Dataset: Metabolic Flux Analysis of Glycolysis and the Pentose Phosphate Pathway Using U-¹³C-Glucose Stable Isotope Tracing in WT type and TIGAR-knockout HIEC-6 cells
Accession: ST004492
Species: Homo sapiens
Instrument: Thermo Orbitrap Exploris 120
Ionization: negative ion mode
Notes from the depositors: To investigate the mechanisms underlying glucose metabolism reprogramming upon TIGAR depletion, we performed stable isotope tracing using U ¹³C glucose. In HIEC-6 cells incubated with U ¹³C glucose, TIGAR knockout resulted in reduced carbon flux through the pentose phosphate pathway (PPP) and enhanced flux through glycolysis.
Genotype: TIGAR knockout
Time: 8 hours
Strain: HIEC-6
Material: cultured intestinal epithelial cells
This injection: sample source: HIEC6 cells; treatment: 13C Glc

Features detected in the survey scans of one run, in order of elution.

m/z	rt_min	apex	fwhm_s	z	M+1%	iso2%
191.9838	5.14	6.7e5	2	-	-	-
236.9712	5.15	1.5e6	13	-	-	-
481.9827	5.15	3.4e5	9	-	-	-
114.9341	5.15	6.3e5	4	-	-	-
191.9838	5.16	6.8e5	3	-	-	-
211.9292	5.17	2.2e5	7	-	-	-
176.8953	5.17	6.3e5	6	-	-	-
135.8948	5.18	6.0e5	4	-	-	-
235.9788	5.18	2.5e5	38	-	-	-
283.0286	5.18	2.3e5	13	-	-	-
346.0558	5.20	3.4e5	3	1	13	-
136.8917	5.21	1.6e6	5	-	-	-
361.9962	5.21	3.7e5	4	1	8	42
272.0889	5.21	3.1e5	3	-	-	-
328.0585	5.21	7.0e5	3	1	12	5
362.9939	5.21	3.3e5	3	-	-	-
350.0404	5.21	2.8e5	3	-	-	-
316.8901	5.21	2.3e5	7	-	-	-
383.9782	5.21	2.0e5	4	-	-	-
161.0455	5.22	3.1e5	3	-	-	-
238.9128	5.22	2.3e5	8	-	-	-
192.9114	5.22	8.0e5	6	-	-	-
114.9341	5.22	6.7e5	7	-	-	-
135.8948	5.22	6.0e5	5	-	-	-
203.0230	5.23	3.7e5	9	-	-	-
669.1343	5.23	2.4e5	3	-	-	-
137.8919	5.23	2.2e5	10	-	-	-
664.1176	5.23	4.4e5	3	1	24	6
176.8953	5.23	6.4e5	8	-	-	-
118.9269	5.24	4.0e5	10	-	-	-
294.8311	5.24	3.1e5	12	-	-	-
190.9860	5.24	2.6e5	9	-	-	-
202.0263	5.26	3.6e5	27	-	-	-
132.9002	5.26	3.0e5	22	-	-	-
137.8919	5.26	2.7e5	4	-	-	-
211.9292	5.26	2.0e5	6	-	-	-
191.9839	5.26	6.7e5	5	-	-	-
270.0030	5.26	2.7e5	32	-	-	-
128.0353	5.28	3.5e5	2	-	-	-
567.0526	5.28	2.1e5	2	-	-	-
562.0358	5.29	3.7e5	2	1	22	-
684.0843	5.29	3.4e5	2	1	28	-
203.0230	5.29	3.0e5	5	-	-	-
672.1355	5.29	2.4e5	4	1	19	-
667.1187	5.29	1.3e6	3	1	21	6
148.0523	5.29	5.5e5	1	-	-	-
98.9491	5.29	3.4e5	2	-	-	-
550.0875	5.30	5.7e5	3	-	-	-
184.9703	5.30	3.2e5	1	-	-	-
130.0417	5.30	9.3e5	1	-	-	-
101.9337	5.30	9.1e5	1	-	-	-
229.9668	5.30	3.5e5	1	-	-	-
186.9760	5.30	2.9e5	3	-	-	-
318.0766	5.30	2.6e5	5	-	-	-
134.0472	5.30	2.4e5	25	-	-	-
85.0043	5.30	2.4e5	28	-	-	-
166.9602	5.31	5.0e5	1	-	-	-
831.1381	5.31	4.5e5	2	1	30	-
200.9864	5.31	2.6e5	2	-	-	-
809.1550	5.31	2.2e5	2	-	-	-
404.5591	5.31	2.1e5	2	-	-	-
866.0731	5.31	2.1e5	3	1	52	-
151.0626	5.31	8.7e5	1	-	-	-
195.0510	5.31	3.7e5	3	-	-	-
414.0440	5.31	2.6e5	2	-	-	-
836.1545	5.31	2.5e5	2	-	-	-
382.1215	5.31	2.5e5	3	-	-	-
178.8442	5.31	2.3e5	4	-	-	-
231.9740	5.31	2.2e5	3	-	-	-
853.1191	5.31	2.2e5	2	-	-	-
231.0986	5.32	1.9e6	2	1	14	-
193.0262	5.32	4.7e5	1	-	-	-
114.9493	5.32	4.5e5	15	-	-	-
228.9446	5.32	3.9e5	3	-	-	-
308.0988	5.32	3.4e5	2	-	-	-
331.0240	5.32	3.0e5	2	-	-	-
196.8949	5.32	2.8e5	3	-	-	-
263.9934	5.32	2.4e5	4	-	-	-
264.9913	5.32	2.4e5	4	-	-	-
85.9388	5.32	2.1e5	3	-	-	-
84.9387	5.32	1.7e6	3	-	-	-
246.9712	5.32	1.7e6	3	-	-	-
191.0197	5.32	1.5e6	2	1	11	-
166.9603	5.32	1.5e6	2	1	10	-
243.9764	5.32	1.4e6	3	-	-	-
132.0487	5.32	1.2e6	1	-	-	-
163.9657	5.32	6.5e5	3	-	-	-
228.9607	5.32	6.0e5	3	-	-	-
323.9485	5.32	5.6e5	2	-	-	-
314.1189	5.32	5.1e5	2	-	-	-
263.9822	5.32	4.6e5	3	-	-	-
133.0521	5.32	4.5e5	2	-	-	-
541.0337	5.32	4.3e5	3	1	31	-
198.9578	5.32	4.1e5	3	-	-	-
244.9740	5.32	3.7e5	3	-	-	-
121.9704	5.32	3.4e5	2	-	-	-
225.9661	5.32	3.3e5	3	-	-	-
169.9736	5.32	3.3e5	3	-	-	-
156.9599	5.32	3.1e5	2	-	-	-
140.9811	5.32	3.0e5	3	-	-	-
341.0763	5.32	2.9e5	2	-	-	-
109.9340	5.32	2.9e5	2	-	-	-
133.0143	5.32	2.8e5	4	-	-	-
543.0407	5.32	2.7e5	3	-	-	-
250.9879	5.32	2.2e5	3	-	-	-
199.9866	5.32	2.1e5	2	-	-	-
403.5556	5.32	2.1e5	3	-	-	-
188.9844	5.32	1.8e5	3	-	-	-
215.9606	5.32	1.7e6	3	1	12	23
98.9392	5.32	1.7e6	3	-	-	-
337.0630	5.32	1.5e6	3	1	15	-
168.0278	5.32	1.4e6	4	1	11	-
104.0628	5.32	1.3e6	2	-	-	-
262.9846	5.32	1.3e6	3	-	-	-
201.0710	5.32	1.2e6	3	1	17	14
187.9841	5.32	1.2e6	3	-	-	-
86.9543	5.32	1.1e6	2	-	-	-
102.9320	5.32	9.9e5	3	-	-	-
261.9867	5.32	9.9e5	3	-	-	-
371.0006	5.32	9.7e5	3	1	13	40
351.0256	5.32	9.3e5	2	1	19	36
371.9983	5.32	9.1e5	3	-	-	-
339.0696	5.32	8.7e5	3	1	27	-
359.0449	5.32	8.5e5	3	-	-	-
319.0945	5.32	8.4e5	2	1	33	-
140.9843	5.32	7.8e5	3	-	-	-
225.9813	5.32	6.9e5	2	-	-	-
249.9847	5.32	6.2e5	3	-	-	-
138.9493	5.32	5.7e5	3	-	-	-
373.0076	5.32	5.0e5	2	1	17	31
103.9494	5.32	4.7e5	2	-	-	-
211.0282	5.32	4.7e5	2	-	-	-
106.0695	5.32	4.0e5	2	-	-	-
248.9777	5.32	4.0e5	3	-	-	-
406.0018	5.32	3.4e5	3	-	-	-
132.9235	5.32	3.3e5	3	-	-	-
187.9758	5.32	3.1e5	2	-	-	-
331.0550	5.32	3.0e5	2	-	-	-
575.9692	5.32	2.9e5	2	1	33	-
149.0496	5.32	2.7e5	2	-	-	-
552.9895	5.32	2.6e5	2	-	-	-
506.0854	5.32	2.5e5	2	-	-	-
302.0518	5.32	2.4e5	2	-	-	-
142.9442	5.32	2.2e5	2	-	-	-
305.9380	5.32	2.1e5	2	-	-	-
331.0082	5.32	2.1e5	3	-	-	-
355.0436	5.32	2.0e5	2	-	-	-
204.9913	5.32	2.0e5	2	-	-	-
154.9680	5.32	2.0e5	2	-	-	-
408.0239	5.32	1.8e5	2	-	-	-
104.9477	5.32	1.8e5	2	-	-	-
98.0248	5.33	1.4e6	3	1	9	19
352.0233	5.33	9.5e5	2	1	35	-
105.0661	5.33	8.7e5	2	-	-	-
209.9500	5.33	5.0e5	2	-	-	-
337.0504	5.33	4.7e5	2	-	-	-
361.0515	5.33	3.3e5	4	-	-	-
113.9263	5.33	3.2e5	3	-	-	-
354.0299	5.33	2.9e5	2	-	-	-
85.0295	5.33	2.6e5	2	-	-	-
563.0155	5.33	2.5e5	2	-	-	-
253.9874	5.33	2.5e5	4	-	-	-
141.9877	5.33	2.3e5	3	-	-	-
216.9607	5.33	2.1e5	3	-	-	-
553.9871	5.33	2.0e5	2	-	-	-
745.0058	5.33	2.0e5	2	-	-	-
353.0372	5.33	1.9e5	3	-	-	-
221.0771	5.33	6.4e5	2	-	-	-
542.0423	5.33	2.7e5	2	-	-	-
332.8501	5.33	2.6e5	2	-	-	-
265.1480	5.33	2.4e5	3	-	-	-
528.0799	5.33	2.4e5	3	-	-	-
562.0180	5.33	2.2e5	2	-	-	-
71.0138	5.33	2.0e5	2	-	-	-
266.9090	5.33	1.9e5	4	-	-	-
372.9633	5.34	1.6e6	2	1	10	-
111.0088	5.34	1.3e6	2	-	-	-
137.9653	5.34	6.6e5	3	1	18	-
168.9702	5.34	5.4e5	3	-	-	-
374.0050	5.34	4.0e5	3	-	-	-
540.0357	5.34	3.5e5	3	-	-	-
83.9308	5.34	2.8e5	4	-	-	-
129.0194	5.34	2.5e5	3	-	-	-
230.9674	5.34	2.5e5	2	-	-	-
89.0244	5.34	2.3e5	22	-	-	-
137.9865	5.34	2.1e5	3	-	-	-
97.9313	5.34	1.9e5	3	-	-	-
173.0092	5.34	1.0e6	2	-	-	-
134.0369	5.34	6.9e5	1	-	-	-
218.0670	5.34	4.3e5	2	-	-	-
170.0345	5.34	3.1e5	4	-	-	-
180.8421	5.34	3.0e5	5	-	-	-
154.9986	5.34	2.5e5	1	-	-	-
223.0838	5.34	1.8e5	2	-	-	-
112.0517	5.34	1.8e5	14	-	-	-
273.8831	5.35	3.1e5	15	-	-	-
307.1147	5.35	2.8e5	3	-	-	-
321.0024	5.35	2.2e5	2	-	-	-
88.0404	5.35	1.2e6	2	-	-	-
135.0403	5.35	5.4e5	2	-	-	-
